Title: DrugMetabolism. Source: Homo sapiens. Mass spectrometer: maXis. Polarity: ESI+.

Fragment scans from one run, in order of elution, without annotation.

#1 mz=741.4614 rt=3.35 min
741.4588:100 136.0725:14 709.3041:11 721.6714:11 739.3445:11 737.2857:11 730.2980:8 731.3599:8 102.0541:8 229.0916:8

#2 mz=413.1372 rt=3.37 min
142.9373:100 160.9496:15 413.1320:14 144.9414:12 89.0615:10 271.2036:7 377.1060:5 147.1177:5 234.1486:5 318.9820:5

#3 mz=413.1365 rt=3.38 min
142.9385:100 160.9487:15 144.9305:11 143.9468:7 323.2202:6 153.0524:6 380.9772:6 259.9790:6 224.0728:6 278.8694:6

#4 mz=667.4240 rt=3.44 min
667.4276:100 205.0932:11 315.1398:11 202.1267:9 629.2088:7 409.2406:7 222.0753:7 348.9233:7 426.2224:6 529.2025:6

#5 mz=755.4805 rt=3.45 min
755.4836:100 732.2903:7 254.9069:6 697.6056:5 86.0982:5 302.1818:5 410.2308:5 671.0221:5 375.2129:5 570.7033:5

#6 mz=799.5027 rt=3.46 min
799.5029:100 797.1086:7 642.3821:7 661.6278:7 797.2307:7 797.2776:6 120.0816:6 654.3806:5 462.2161:5 533.2818:5

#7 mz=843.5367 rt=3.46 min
843.5281:100 840.9909:19 732.7757:12 590.7891:12 129.0748:11 735.2195:11 322.1764:11 783.4124:11 716.8099:10 251.1516:9

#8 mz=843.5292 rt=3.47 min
843.5243:100 136.0730:16 790.2763:15 841.6053:11 803.2645:9 841.2469:9 836.8474:8 838.7776:8 667.6995:8 826.2374:8

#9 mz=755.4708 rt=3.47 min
755.4794:100 739.5178:14 656.3646:7 264.8997:7 452.9132:6 461.2568:6 469.2018:6 147.1071:6 466.2990:6 211.1392:6

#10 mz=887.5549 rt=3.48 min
887.5566:100 880.2656:18 863.5192:18 882.2530:18 868.5369:17 344.2216:16 474.2256:15 846.2180:15 824.7496:14 849.8694:14

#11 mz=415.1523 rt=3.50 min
142.9381:100 415.1563:23 295.0267:9 374.9532:9 131.0890:9 144.9179:9 230.1142:9 302.8666:8 238.1283:8 202.1695:8

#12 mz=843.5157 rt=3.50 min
129.1010:100 656.3546:96 170.1103:92 809.0228:92 644.3466:90 356.2688:84 496.2701:82 447.2530:78 642.3824:78 292.8770:76

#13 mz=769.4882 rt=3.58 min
769.4897:100 129.1006:29 86.0978:21 120.0795:18 159.0899:17 752.6419:14 683.9615:13 721.9906:12 756.6014:12 759.6489:12

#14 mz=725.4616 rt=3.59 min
725.4669:100 120.0803:24 217.0824:19 84.0447:16 240.1340:13 681.4136:12 722.6484:10 683.2352:10 239.0996:10 102.0528:9

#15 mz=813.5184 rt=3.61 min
813.5192:100 120.0802:32 802.3957:16 129.1018:15 740.3313:14 614.9944:13 803.3433:13 803.2988:12 795.3702:12 130.0652:12

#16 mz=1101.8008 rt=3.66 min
416.2142:100 702.3478:53 1101.8070:41 417.2215:35 1025.3607:27 1093.7325:27 129.1006:25 398.2006:22 366.1388:22 1075.5563:21

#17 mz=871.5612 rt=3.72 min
871.5676:100 791.3832:13 254.1507:12 420.2180:10 849.3004:10 138.0595:10 837.9031:9 185.1318:9 288.1553:8 716.8887:8

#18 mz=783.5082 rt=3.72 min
783.4982:100 751.3746:18 773.5696:17 159.0896:17 751.5908:14 551.8112:13 521.2537:13 586.2507:12 129.0976:11 352.2117:11

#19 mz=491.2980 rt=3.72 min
491.3016:100 488.2998:14 89.0605:13 489.2697:11 179.1188:7 87.0633:7 357.2388:7 187.1350:6 221.1371:6 471.3096:6

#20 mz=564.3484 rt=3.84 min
564.3466:100 534.6260:10 562.3647:8 345.2430:7 449.2542:7 483.0551:6 147.1042:6 205.1299:6 248.9174:6 489.2540:6

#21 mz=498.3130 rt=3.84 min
498.3075:100 89.0614:10 496.2613:9 495.7978:7 103.0713:6 228.0241:6 307.2750:6 343.0557:6 483.0392:6 135.0033:5

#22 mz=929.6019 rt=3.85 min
929.6042:100 924.0098:16 927.1146:16 918.4718:14 787.4285:13 727.5547:12 866.6115:12 134.9860:11 249.0948:11 173.0412:11

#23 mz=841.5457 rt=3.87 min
841.5474:100 800.8378:31 235.1055:25 830.9550:22 814.1974:19 292.1609:16 750.9095:16 477.7476:16 408.2166:15 129.0962:14

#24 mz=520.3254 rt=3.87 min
520.3212:100 447.2854:13 343.1931:11 316.1747:11 145.0733:11 473.5071:10 319.2752:9 344.0148:9 401.2242:9 130.0993:8

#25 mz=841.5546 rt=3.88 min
841.5500:100 761.5790:16 819.6808:13 797.2979:13 822.6758:13 827.9846:13 815.0345:13 825.3739:11 693.3452:11 675.8400:10

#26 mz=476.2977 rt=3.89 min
476.2919:100 101.0976:10 474.3429:9 172.1078:8 178.0367:8 397.4188:8 190.8862:7 356.8751:7 396.0980:7 155.1071:7

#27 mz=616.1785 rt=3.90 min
616.1769:100 557.1722:10 540.0020:9 498.1516:8 329.9567:7 558.1617:5 479.2049:5 231.1386:4 400.9908:4 331.9571:4

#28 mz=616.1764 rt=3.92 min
616.1777:100 557.1627:17 614.1937:10 498.1550:9 499.1519:4 558.1766:3 543.1465:2 288.9239:2 291.9312:2 147.1029:2

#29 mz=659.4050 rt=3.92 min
616.1779:100 617.1818:48 659.4055:40 618.1758:19 557.1681:14 598.1647:10 450.9416:7 586.9659:7 406.9715:6 545.9224:5

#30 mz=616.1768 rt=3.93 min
616.1782:100 557.1628:11 614.1800:7 498.1471:5 558.1656:4 499.1516:2 556.1714:2 544.1601:1 470.1144:1 556.7081:1

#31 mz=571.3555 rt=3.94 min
571.3530:100 458.3067:8 487.1440:7 97.0996:7 333.9453:7 405.0140:7 91.0769:6 161.1186:6 560.8619:6 434.1362:6

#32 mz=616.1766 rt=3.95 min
616.1770:100 557.1635:19 614.1764:8 558.1619:4 498.1524:4 499.1500:3 497.1365:2 496.1533:2 540.0017:1 484.1345:1

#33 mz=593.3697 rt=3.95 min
593.3675:100 147.1002:13 249.1725:11 514.0422:10 553.0332:9 406.8368:9 517.9769:9 533.9665:9 403.2208:8 550.0205:8

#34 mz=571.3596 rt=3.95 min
571.3574:100 90.0643:13 470.8608:13 133.0834:12 165.0958:11 462.2875:10 85.0683:10 103.0736:10 239.0563:10 520.0089:9

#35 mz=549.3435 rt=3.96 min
549.3406:100 530.1935:9 530.2156:9 133.0852:7 327.2174:5 117.0576:4 512.1666:4 161.1178:4 247.1817:4 158.0945:4

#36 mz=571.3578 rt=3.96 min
571.3552:100 569.3810:14 554.0443:11 198.1357:10 191.1364:9 337.1031:9 395.1526:8 147.1010:8 242.9635:8 325.1985:7

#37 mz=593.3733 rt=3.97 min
593.3687:100 249.1772:18 458.8304:15 473.8785:14 103.0764:13 556.9637:12 398.9943:12 591.3779:12 471.9579:11 537.4725:11

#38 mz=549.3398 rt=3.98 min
549.3426:100 530.1903:19 147.1004:13 341.1066:12 511.2111:10 167.0937:8 231.1241:8 293.1996:8 352.0479:7 223.1484:7

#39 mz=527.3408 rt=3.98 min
147.0977:100 138.0941:67 163.1257:62 213.1387:62 231.1336:62 337.3141:62 431.1945:59 171.0952:58 344.1530:56 205.1447:55

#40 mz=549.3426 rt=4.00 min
549.3429:100 177.1089:14 530.1974:12 513.1772:11 291.1236:10 183.1254:10 309.1411:10 340.1506:10 191.1342:9 533.1537:9

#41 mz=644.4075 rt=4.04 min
644.4067:100 103.0747:30 89.0604:24 503.1435:21 200.1219:18 206.0998:18 505.1607:18 636.8066:18 586.2816:17 536.7042:16

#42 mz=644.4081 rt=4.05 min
644.4055:100 117.0933:20 244.9749:10 133.0958:10 147.0942:9 147.0013:9 435.3445:9 89.0605:9 117.0585:8 347.0469:8

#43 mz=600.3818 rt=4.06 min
600.3771:100 89.0617:21 428.7727:11 205.1487:10 586.3580:10 303.1312:9 419.1989:9 274.2771:8 514.7789:8 461.2670:8

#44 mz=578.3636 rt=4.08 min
578.3621:100 479.4499:8 200.9075:7 318.1803:6 538.2618:6 479.2188:6 475.2414:5 237.1108:5 205.1417:5 385.3473:5

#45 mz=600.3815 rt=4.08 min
600.3752:100 147.1037:8 586.3319:7 103.0793:7 99.0818:5 219.1617:5 298.8980:5 474.8134:5 503.3015:5 184.9001:5

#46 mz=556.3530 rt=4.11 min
556.3500:100 161.1376:15 554.6995:12 224.1452:11 501.2173:11 527.3215:11 103.0796:11 220.0298:11 237.1846:11 278.2009:11

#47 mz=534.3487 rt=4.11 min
177.1131:100 451.1789:71 520.6233:66 82.9463:60 258.1784:60 449.0963:54 532.2260:52 117.0510:51 181.0730:51 396.8182:51

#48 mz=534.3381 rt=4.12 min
534.3343:100 531.3235:14 355.1864:13 89.0604:10 220.1493:8 147.1009:8 192.9939:8 145.0870:7 502.7790:7 312.9358:7

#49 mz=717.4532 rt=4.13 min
717.4519:100 366.3983:14 488.8724:14 309.2244:13 129.1042:13 617.0633:13 133.0850:12 480.7615:12 663.2577:12 678.8802:12

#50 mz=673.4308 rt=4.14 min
673.4232:100 259.1734:13 365.1543:12 542.2111:12 638.1528:12 242.1620:11 85.0652:11 643.8082:11 191.1048:10 648.9961:10

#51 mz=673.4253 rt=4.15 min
673.4244:100 670.9296:13 103.0797:12 252.1635:11 532.7981:9 228.0627:8 85.0651:8 140.0646:8 607.9658:8 644.4285:8

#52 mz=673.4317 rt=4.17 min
673.4246:100 594.1873:15 401.0648:14 345.1051:12 501.0527:12 161.1323:11 95.0108:11 344.8729:11 389.9770:11 614.1226:11

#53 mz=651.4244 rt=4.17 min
133.0851:100 476.4115:86 216.1361:79 593.9183:73 83.0225:62 595.2772:62 472.6748:61 589.9926:59 247.0609:57 307.1877:57

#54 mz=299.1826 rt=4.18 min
299.1807:100 253.1796:6 186.8342:5 183.0782:5 150.0991:4 165.9971:4 125.1320:4 233.1834:4 188.8942:4 172.8818:4

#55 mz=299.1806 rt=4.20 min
299.1803:100 253.1774:30 233.8954:15 283.1735:9 218.2160:8 166.1655:6

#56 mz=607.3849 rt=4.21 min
607.3839:100 605.3845:11 261.1711:8 546.2516:7 177.1124:7 604.3737:7 433.0054:6 381.3192:6 431.3069:6 573.3902:6

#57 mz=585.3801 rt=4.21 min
585.3719:100 299.1405:22 479.1844:19 287.1371:10 521.5095:10 497.1947:9 565.3008:9 339.2091:9 348.9886:9 133.0889:8

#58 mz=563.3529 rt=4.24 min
563.3604:100 89.0579:14 299.2323:14 103.0772:13 85.0096:12 184.0700:12 301.1259:11 396.4696:10 351.2003:10 179.0966:10

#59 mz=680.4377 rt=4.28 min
680.4358:100 417.2754:10 175.0938:10 119.1127:9 525.1687:9 178.1134:8 534.3985:8 677.3602:8 677.4240:8 489.0792:7

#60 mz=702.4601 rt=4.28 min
644.0078:100 518.8109:18 411.1666:15 141.0904:14 184.0701:13 83.0202:12 666.2206:12 645.0237:12 652.9432:12 515.8384:11

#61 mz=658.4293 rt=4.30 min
177.1158:100 135.0088:89 557.1841:89 215.1369:87 227.1586:87 165.0983:83 89.0612:80 231.1752:78 315.1800:78 185.1253:74

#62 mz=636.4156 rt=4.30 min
636.4097:100 147.1030:17 161.1189:11 630.9911:11 633.2993:10 259.1692:10 89.0599:9 198.1335:9 529.2130:9 361.2970:9

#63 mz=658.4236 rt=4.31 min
658.4149:100 427.2527:8 579.2909:8 528.2725:7 452.1939:6 656.4219:6 652.1383:6 99.0778:6 551.3535:6 148.1014:5

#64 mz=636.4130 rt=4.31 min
104.0777:100 600.3763:92 181.0676:73 222.1343:73 473.1992:73 590.5034:71 151.0991:69 436.3134:65 120.1040:62 131.0733:62

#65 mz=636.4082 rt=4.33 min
636.4066:100 205.1432:15 133.0856:12 159.1420:11 165.0886:10 491.7267:10 591.1120:10 234.1593:9 412.2537:9 87.0443:9

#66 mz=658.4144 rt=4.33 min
658.4150:100 616.1794:13 426.8824:13 470.9727:13 216.1375:12 479.1835:12 131.1080:10 573.0823:10 613.4062:10 217.9290:9

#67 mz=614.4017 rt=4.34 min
102.0638:100 133.0854:96 270.1930:93 308.2120:87 509.8650:78 600.2487:78 535.3032:76 161.1136:72 221.1328:65 249.2026:65

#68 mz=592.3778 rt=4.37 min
592.3826:100 334.9558:16 101.0808:12 354.9623:12 397.2218:11 168.9581:11 192.1351:10 89.0620:10 189.1526:10 219.0132:10

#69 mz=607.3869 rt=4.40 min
607.3816:100 204.1382:24 352.3186:23 470.8037:19 319.1978:18 117.0699:17 500.9762:15 208.1088:14 354.8570:14 546.1978:14

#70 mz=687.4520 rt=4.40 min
684.9590:100 520.8949:97 249.1773:95 685.9350:95 360.7912:92 628.9979:92 243.1390:90 608.4136:90 189.1163:87 511.9853:82

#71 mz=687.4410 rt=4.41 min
687.4433:100 660.4716:25 252.1606:11 176.1178:10 645.0443:10 165.1013:9 187.1087:9 680.7725:9 435.2546:9 516.2869:9

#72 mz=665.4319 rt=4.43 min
665.4259:100 526.3069:14 434.0300:13 189.1596:12 599.0881:11 146.0045:11 173.1238:11 623.0261:11 263.2002:11 501.1768:11

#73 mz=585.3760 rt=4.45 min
585.3684:100 583.2678:19 582.6904:16 201.1037:11 280.1404:11 172.0891:10 515.8270:10 429.1165:10 475.2867:9 294.1712:9

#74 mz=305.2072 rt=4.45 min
305.2058:100 247.2421:12 185.0495:11 243.1205:9 223.1214:7 289.1088:7 188.8981:7

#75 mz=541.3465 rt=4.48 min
541.3482:100 172.1007:22 539.3286:22 133.0870:15 448.3154:12 81.0315:11 289.1818:11 408.4956:11 445.1875:11 191.1275:10

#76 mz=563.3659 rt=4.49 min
563.3602:100 191.1220:12 498.5651:11 512.1679:11 508.1213:10 530.3469:10 510.3091:9 561.3538:9 159.1158:9 441.3029:9

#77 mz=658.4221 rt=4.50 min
658.4191:100 655.4144:11 460.9267:10 656.4437:10 224.9307:9 259.1751:8 147.1001:7 279.1039:7 655.9217:7 145.1100:7

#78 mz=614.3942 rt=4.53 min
614.3912:100 288.1963:20 89.0597:17 101.0964:13 103.0768:12 131.0904:12 175.0983:12 528.1504:10 223.1307:10 443.0596:9

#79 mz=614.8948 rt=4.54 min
614.8912:100 611.8984:28 288.6917:23 289.6857:21 195.1209:19 549.0056:18 387.2249:18 509.2065:16 311.1272:15 313.1037:15

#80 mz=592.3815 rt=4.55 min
592.3762:100 237.1401:16 163.1326:12 531.3527:12 87.0445:11 184.0732:11 505.1772:11 101.0553:10 589.9431:10 102.0623:10

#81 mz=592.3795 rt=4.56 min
592.3810:100 417.2407:36 87.0466:30 159.1450:29 281.0903:29 311.2137:27 147.1055:26 499.6757:26 230.1471:24 528.9917:24

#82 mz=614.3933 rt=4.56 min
614.3875:100 612.4113:18 557.1723:18 87.0851:14 579.3636:11 583.7053:11 133.0850:11 553.6897:11 463.1865:10 329.2049:9

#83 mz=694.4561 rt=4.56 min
694.4504:100 338.1760:16 101.1009:16 281.1933:13 564.7573:12 81.0320:11 169.1113:11 251.1450:11 263.1898:11 589.0244:11

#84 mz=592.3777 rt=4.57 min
592.3854:100 131.0706:24 171.1187:19 101.0963:17 95.8564:17 308.1214:17 301.1352:14 201.1274:13 518.3183:13 184.0753:12

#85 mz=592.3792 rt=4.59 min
592.3840:100 589.3641:18 302.1508:14 207.1313:11 147.0897:10 502.6916:10 534.0900:10 222.9132:9 531.6997:9 89.0602:9

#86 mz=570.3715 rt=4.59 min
570.3665:100 559.8802:18 375.2401:16 167.1207:15 396.9074:14 203.1655:13 101.0935:13 270.2242:12 529.2125:12 508.4255:11

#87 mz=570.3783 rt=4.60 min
172.1059:100 187.1195:84 519.7744:72 193.1612:66 272.7969:63 457.2012:57 133.0065:56 370.8567:56 568.3655:54 163.1182:52

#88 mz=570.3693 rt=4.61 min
570.3713:100 568.0258:18 568.3369:16 338.8583:15 509.2953:14 259.1517:13 103.0719:12 287.2046:12 457.3392:12 506.9199:12

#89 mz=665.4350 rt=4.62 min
665.4285:100 622.0236:21 115.1105:20 646.7224:17 477.8100:14 308.8398:13 319.2320:13 194.1048:13 663.3576:12 366.1568:12

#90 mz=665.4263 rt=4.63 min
665.4238:100 233.1535:12 623.0034:11 381.2540:11 101.0968:10 177.1125:10 159.1474:10 133.0842:10 428.2876:10 514.7764:9

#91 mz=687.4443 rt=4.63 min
687.4452:100 260.1616:15 677.4614:14 598.4850:13 685.1289:13 664.7610:13 685.9388:12 523.5381:12 148.1061:12 321.2076:11

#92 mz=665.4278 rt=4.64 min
665.4205:100 353.2603:19 381.2592:13 610.3931:12 200.1238:12 526.7897:11 235.0682:11 464.7927:11 289.7010:10 604.9230:10

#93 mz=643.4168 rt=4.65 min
643.4111:100 214.8619:17 159.1341:14 220.1512:14 407.7165:12 542.0305:12 172.1039:11 157.0026:11 409.2802:10 380.0325:10

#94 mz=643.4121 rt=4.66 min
643.4138:100 145.1279:12 371.1776:12 640.9366:10 588.6066:10 641.4421:10 245.1492:9 363.0890:9 165.0993:9 622.1915:9

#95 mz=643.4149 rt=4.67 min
643.4077:100 343.6532:7 133.0865:7 306.0323:6 417.2490:6 558.6874:6 253.1481:6 415.9353:6 559.3727:6 606.8828:6

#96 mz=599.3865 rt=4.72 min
599.3868:100 313.1567:92 213.1515:30 202.2155:29 255.9483:28 597.3776:28 141.9847:27 516.1021:25 83.0832:24 133.0851:24

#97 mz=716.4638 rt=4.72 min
716.4622:100 237.1604:13 714.4757:11 631.0231:10 712.4374:10 444.0240:9 145.1217:9 194.1196:9 537.3257:9 335.2170:8

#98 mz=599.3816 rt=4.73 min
599.3867:100 313.1516:23 342.3070:15 456.3192:13 283.2604:12 341.3087:12 127.1512:12 161.1129:12 183.0858:12 297.1280:12

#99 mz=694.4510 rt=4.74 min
694.4497:100 395.2016:15 691.4575:13 217.1384:12 177.1116:11 691.9729:10 596.9534:10 681.5599:10 649.4897:9 690.9643:9

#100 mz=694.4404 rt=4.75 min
396.9243:100 635.8768:96 399.3976:82 417.2586:80 636.1645:80 286.6951:78 103.0742:73 330.8403:71 651.3978:64 662.4677:64
